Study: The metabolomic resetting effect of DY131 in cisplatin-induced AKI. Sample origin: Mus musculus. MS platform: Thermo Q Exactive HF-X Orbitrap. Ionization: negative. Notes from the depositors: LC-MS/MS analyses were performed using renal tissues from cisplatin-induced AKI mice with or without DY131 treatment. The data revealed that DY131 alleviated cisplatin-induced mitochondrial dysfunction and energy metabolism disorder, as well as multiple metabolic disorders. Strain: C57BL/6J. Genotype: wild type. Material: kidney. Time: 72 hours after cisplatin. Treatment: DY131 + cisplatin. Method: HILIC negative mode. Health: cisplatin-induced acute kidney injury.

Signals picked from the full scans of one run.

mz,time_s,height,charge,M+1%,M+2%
468.103,196,3.5e4,-,-,-
360.054,196,2.7e4,-,-,-
251.078,197,1.9e5,-,-,-
191.012,197,1.6e5,-,-,-
88.003,197,1.1e5,-,-,-
145.013,197,1.1e5,-,-,-
528.274,197,8.8e4,-,-,-
231.969,197,7.0e4,-,-,-
326.110,198,2.1e5,-,-,-
687.542,198,1.6e5,-,-,-
97.757,198,1.3e5,-,-,-
155.982,198,1.2e5,-,-,-
266.089,198,1.1e5,-,-,-
325.184,198,1.1e5,-,-,-
297.152,198,1.0e5,-,-,-
253.092,198,9.9e4,-,-,-
75.007,198,9.1e4,-,-,-
210.023,198,8.3e4,-,-,-
194.012,198,6.1e4,-,-,-
73.028,198,5.4e4,-,-,-
157.979,198,4.0e4,-,-,-
246.080,199,2.5e5,-,-,-
280.132,199,7.3e4,-,-,-
82.953,199,4.4e4,-,-,-
197.056,200,1.9e5,-,-,-
219.038,200,1.8e5,-,-,-
177.039,200,1.8e5,-,-,-
798.576,200,1.5e5,1,57,-
276.072,200,1.4e5,-,-,-
233.079,200,1.3e5,-,-,-
116.034,200,1.1e5,-,-,-
764.557,200,9.5e4,-,-,-
235.973,200,9.4e4,-,-,-
365.121,200,8.0e4,-,-,-
86.023,200,7.5e4,-,-,-
256.013,200,2.6e5,-,-,-
180.027,200,2.5e5,-,-,-
283.264,200,2.0e5,-,-,-
102.018,200,1.5e5,-,-,-
240.124,200,8.8e4,-,-,-
342.094,200,8.4e4,-,-,-
166.993,200,6.2e4,-,-,-
283.083,200,4.3e4,-,-,-
245.012,201,2.7e5,-,-,-
356.219,201,2.1e5,-,-,-
315.174,201,1.5e5,-,-,-
179.037,201,1.0e5,-,-,-
174.991,201,9.6e4,-,-,-
295.024,201,6.8e4,-,-,-
234.975,201,5.7e4,-,-,-
80.964,201,5.1e4,-,-,-
289.067,201,4.9e4,-,-,-
847.642,202,9.0e4,-,-,-
203.022,202,7.9e4,-,-,-
290.051,202,7.0e4,-,-,-
144.029,202,6.9e4,-,-,-
142.050,202,6.9e4,-,-,-
846.633,203,9.9e4,-,-,-
147.029,203,8.7e4,-,-,-
843.659,204,2.3e5,1,38,-
220.032,204,2.0e5,-,-,-
242.139,204,1.9e5,-,-,-
84.008,204,9.3e4,-,-,-
214.995,204,9.1e4,-,-,-
254.015,204,8.7e4,-,-,-
462.176,204,5.5e4,-,-,-
337.062,205,1.7e5,-,-,-
200.092,205,1.6e5,-,-,-
160.043,205,9.9e4,-,-,-
109.990,205,7.9e4,-,-,-
164.057,206,2.1e5,-,-,-
164.996,206,6.2e4,-,-,-
857.587,207,1.6e5,1,52,-
124.006,207,1.2e5,-,-,-
185.042,207,7.2e4,-,-,-
281.087,207,4.2e4,-,-,-
805.606,208,1.9e5,1,48,-
735.522,209,2.1e5,-,-,-
798.575,209,1.8e5,1,41,-
739.536,209,1.7e5,-,-,-
803.589,209,1.5e5,-,-,-
85.028,209,1.4e5,-,-,-
801.595,209,1.3e5,-,-,-
137.034,209,9.8e4,-,-,-
74.024,209,9.2e4,-,-,-
146.024,209,7.2e4,-,-,-
685.529,210,2.7e5,1,52,-
250.108,210,9.5e4,-,-,-
197.092,210,1.3e5,-,-,-
159.029,210,9.1e4,-,-,-
258.073,210,5.0e4,-,-,-
109.051,211,2.6e5,-,-,-
181.050,211,2.5e5,-,-,-
918.614,211,1.9e5,1,42,29
232.064,211,4.8e4,-,-,-
149.044,211,4.0e4,-,-,-
283.987,212,1.6e5,-,-,-
552.308,212,9.9e4,-,-,-
132.867,212,7.3e4,-,-,-
160.039,212,7.2e4,-,-,-
